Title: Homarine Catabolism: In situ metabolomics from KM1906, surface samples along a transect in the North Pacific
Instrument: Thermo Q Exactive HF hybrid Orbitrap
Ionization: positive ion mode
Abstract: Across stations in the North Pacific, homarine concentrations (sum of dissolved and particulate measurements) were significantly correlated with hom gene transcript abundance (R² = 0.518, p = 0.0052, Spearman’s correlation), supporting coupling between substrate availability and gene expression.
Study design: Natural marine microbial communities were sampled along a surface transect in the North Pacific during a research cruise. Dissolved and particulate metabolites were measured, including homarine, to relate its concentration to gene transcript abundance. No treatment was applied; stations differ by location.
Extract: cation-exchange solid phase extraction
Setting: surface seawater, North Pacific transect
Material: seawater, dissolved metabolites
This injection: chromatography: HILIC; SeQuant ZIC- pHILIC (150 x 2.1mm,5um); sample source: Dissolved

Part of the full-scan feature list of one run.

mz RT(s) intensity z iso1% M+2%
214.090 4 3.8e7 1 11 4
231.116 4 5.2e6 1 10 4
61.040 4 1.3e6 - - -
95.050 4 1.1e6 1 6 -
141.001 4 1.0e6 - - -
212.074 4 8.4e5 - - -
60.045 4 7.2e5 - - -
102.092 4 6.1e5 - - -
210.058 4 3.4e5 - - -
226.053 4 1.0e5 - - -
113.108 5 1.9e8 - - -
74.097 5 1.2e8 1 5 -
72.081 5 6.6e7 1 4 -
115.123 5 6.6e7 - - -
157.134 5 5.1e7 - - -
96.081 5 4.2e7 - - -
88.076 5 2.6e7 1 5 -
132.102 5 2.2e7 1 6 -
114.092 5 1.7e7 1 6 -
116.107 5 1.4e7 1 7 -
98.097 5 1.1e7 1 5 -
112.076 5 9.8e6 1 5 -
100.113 5 8.4e6 - - -
70.066 5 7.3e6 - - -
158.165 5 5.8e6 - - -
87.092 5 4.1e6 - - -
102.128 5 3.7e6 - - -
131.118 5 3.5e6 1 5 -
130.086 5 3.4e6 - - -
97.077 5 2.6e6 - - -
158.118 5 2.2e6 - - -
85.077 5 1.6e6 - - -
94.066 5 1.5e6 - - -
259.148 5 1.4e6 1 14 -
86.061 5 1.1e6 - - -
144.138 5 1.1e6 - - -
142.123 5 9.1e5 - - -
90.092 5 8.7e5 - - -
80.050 5 8.4e5 - - -
99.092 5 7.4e5 - - -
155.118 5 6.6e5 - - -
86.097 5 4.6e5 - - -
122.097 5 3.2e5 - - -
128.144 5 2.9e5 - - -
118.123 5 2.8e5 - - -
129.102 5 2.7e5 - - -
109.076 5 2.7e5 - - -
84.081 5 2.4e5 - - -
174.113 5 2.0e5 - - -
117.139 5 1.9e5 - - -
77.039 5 1.7e5 - - -
73.078 5 1.7e5 - - -
186.149 5 1.4e5 - - -
128.954 6 1.6e6 - - -
89.108 6 1.0e6 - - -
62.982 6 2.4e5 - - -
139.018 6 2.3e5 - - -
234.918 6 1.8e5 - - -
273.127 6 1.2e5 - - -
170.027 6 1.1e5 - - -
227.537 6 9.4e4 - - -
144.927 7 1.2e5 - - -
400.888 7 1.2e5 - - -
168.946 7 9.8e4 - - -
107.967 8 1.6e5 - - -
108.081 8 1.5e5 - - -
136.022 8 1.4e5 - - -
383.400 9 3.2e5 1 31 -
324.077 9 3.1e5 - - -
339.264 10 4.3e5 1 24 -
194.085 11 3.5e5 - - -
257.153 11 9.3e4 - - -
520.356 12 2.1e5 1 37 -
297.050 12 1.7e5 - - -
284.197 14 4.6e5 - - -
296.046 18 4.0e6 - - -
269.035 18 3.7e5 - - -
131.118 26 7.3e5 - - -
341.104 27 8.1e5 - - -
112.076 27 3.2e5 - - -
286.117 32 1.5e5 - - -
112.062 35 1.9e5 - - -
125.071 36 2.0e5 - - -
100.113 44 1.7e5 - - -
125.071 53 2.1e5 - - -
85.077 53 1.3e5 - - -
141.113 54 9.0e4 - - -
128.954 68 3.3e5 - - -
95.061 71 1.2e5 - - -
112.062 71 1.1e5 - - -
98.097 77 1.7e5 - - -
141.113 79 8.7e4 - - -
335.011 86 1.2e5 - - -
460.270 91 6.7e5 1 28 5
415.211 91 3.6e5 1 27 5
432.238 92 7.0e5 1 27 4
149.023 93 2.6e5 1 9 -
264.144 93 8.7e4 - - -
159.065 94 2.3e5 - - -
223.096 94 8.7e4 - - -
236.113 94 7.0e5 1 9 -
234.077 94 2.9e5 - - -
205.144 94 2.0e5 1 12 -
87.045 94 1.7e5 - - -
222.170 94 1.7e5 - - -
259.148 95 1.9e6 - - -
191.128 95 2.2e5 - - -
101.060 97 2.6e5 - - -
261.143 97 1.0e5 - - -
214.090 98 1.4e7 1 11 5
163.075 98 1.2e6 1 12 -
239.128 98 9.4e5 1 13 -
158.027 98 6.5e5 1 7 -
367.094 98 2.6e5 - - -
183.078 98 1.5e5 - - -
272.143 98 9.2e4 - - -
252.181 98 8.8e4 - - -
231.116 99 1.8e6 1 11 -
104.071 99 1.1e6 - - -
141.000 99 3.7e5 1 9 7
272.186 99 2.3e5 - - -
181.122 99 1.7e5 - - -
272.970 99 1.6e5 - - -
235.154 99 1.4e5 - - -
192.138 99 1.3e5 - - -
185.117 99 1.1e5 - - -
195.138 99 1.0e5 - - -
230.175 99 9.9e4 - - -
118.065 100 3.7e6 1 9 -
199.181 100 2.6e6 1 12 -
228.069 100 4.5e5 1 13 -
158.154 100 4.0e5 1 14 -
284.186 100 3.6e5 1 15 -
255.159 100 2.4e5 1 13 -
191.164 100 1.9e5 - - -
95.050 100 1.6e5 - - -
202.144 100 1.5e5 - - -
238.165 100 1.3e5 - - -
252.217 100 1.2e5 - - -
111.081 100 9.3e4 - - -
98.985 100 9.2e4 - - -
217.107 101 8.7e5 1 10 -
207.159 101 5.5e5 1 11 10
224.186 101 3.3e5 1 12 -
234.134 101 3.2e5 1 11 -
300.217 101 3.1e5 1 20 -
273.127 101 2.0e5 - - -
173.081 101 1.9e5 - - -
153.091 101 1.5e5 - - -
188.128 101 1.2e5 - - -
171.102 101 1.2e5 - - -
123.081 101 9.0e4 - - -
251.185 102 5.2e5 1 16 -
260.151 102 2.6e5 - - -
169.086 102 2.3e5 - - -
245.096 102 1.3e5 - - -
115.076 102 1.2e5 - - -
262.165 102 1.1e5 - - -
97.065 102 1.0e5 - - -
163.133 103 2.8e7 1 9 1
180.159 103 8.9e6 1 9 -
107.071 103 2.6e6 1 4 -
149.060 103 2.1e6 1 10 -
211.097 103 9.5e5 1 10 -
130.086 103 6.5e5 1 6 -
105.034 103 5.7e5 1 8 -
256.154 103 3.3e5 1 12 -
101.097 103 2.3e5 - - -
83.086 103 2.0e5 - - -
228.123 103 2.0e5 - - -
148.097 103 1.5e5 - - -
123.117 103 9.6e4 - - -
89.060 104 9.8e5 1 5 13
208.191 104 8.6e5 1 14 -
144.138 104 2.4e5 - - -
200.128 104 9.7e4 - - -
208.154 105 1.3e5 - - -
180.102 105 4.1e5 - - -
204.102 105 3.5e5 1 11 -
275.142 105 3.0e5 1 15 -
230.085 105 2.6e5 - - -
241.228 105 1.8e5 - - -
169.122 105 1.4e5 - - -
89.071 105 1.2e5 - - -
210.058 105 1.0e5 - - -
171.149 107 1.3e7 1 9 -
196.170 107 1.2e7 1 13 -
198.185 107 4.2e6 1 13 1
149.117 107 6.2e5 1 9 -
73.065 107 4.4e5 - - -
213.160 107 2.0e5 - - -
183.102 107 1.7e5 - - -
95.024 107 1.7e5 - - -
155.107 107 1.5e5 - - -
166.144 107 1.5e5 - - -
154.123 107 1.4e5 - - -
107.086 107 1.2e5 - - -
212.074 107 1.1e5 - - -
172.146 107 9.1e4 - - -
164.107 107 9.0e4 - - -
